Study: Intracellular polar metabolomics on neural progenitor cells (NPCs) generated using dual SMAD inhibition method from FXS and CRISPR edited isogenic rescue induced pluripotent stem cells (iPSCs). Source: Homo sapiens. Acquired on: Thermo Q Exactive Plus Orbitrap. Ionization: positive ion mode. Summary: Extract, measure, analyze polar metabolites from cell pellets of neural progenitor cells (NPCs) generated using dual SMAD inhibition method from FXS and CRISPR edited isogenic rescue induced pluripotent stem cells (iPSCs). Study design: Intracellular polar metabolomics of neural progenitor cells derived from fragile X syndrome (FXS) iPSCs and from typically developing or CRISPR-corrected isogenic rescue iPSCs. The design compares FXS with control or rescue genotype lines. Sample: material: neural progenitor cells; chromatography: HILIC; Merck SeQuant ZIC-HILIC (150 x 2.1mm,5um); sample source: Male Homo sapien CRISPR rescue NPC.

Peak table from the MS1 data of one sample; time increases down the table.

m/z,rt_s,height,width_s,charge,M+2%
137.107,853,4.0e4,19,-,-
154.050,853,3.6e4,10,-,-
141.051,855,4.2e5,62,-,-
175.108,855,4.6e4,51,-,-
245.113,855,3.8e4,12,-,-
81.070,855,3.1e4,19,-,-
178.134,856,4.4e4,68,-,-
208.165,856,3.8e4,16,-,-
234.185,856,3.3e4,14,-,-
176.118,858,4.3e4,9,-,-
152.107,858,4.1e4,20,-,-
91.054,859,8.3e4,16,-,-
168.102,859,4.6e4,72,-,-
121.076,859,4.5e4,46,-,-
83.015,859,4.3e4,23,-,-
117.066,859,4.1e4,27,-,-
84.012,859,3.8e4,55,-,-
174.112,859,3.5e4,27,-,-
118.091,860,7.3e4,29,-,-
142.052,860,5.5e4,42,-,-
175.090,860,4.3e4,13,-,-
709.933,862,7.2e4,54,-,-
100.040,862,5.0e4,75,-,-
193.122,862,4.1e4,17,-,-
279.101,862,4.1e4,49,-,-
97.084,862,3.5e4,16,-,-
156.065,863,4.4e4,17,-,-
115.095,863,3.4e4,20,-,-
278.995,865,7.3e4,201,-,-
109.101,865,4.6e4,124,-,-
198.076,865,4.5e4,17,-,-
174.001,865,3.5e4,9,-,-
215.157,865,3.1e4,16,-,-
196.097,865,2.9e4,12,-,-
127.087,866,5.4e5,12,-,-
150.091,866,4.7e4,127,-,-
147.084,866,3.8e4,9,-,-
185.077,866,3.5e4,10,-,-
160.116,866,3.4e4,16,-,-
91.054,868,1.1e5,9,-,-
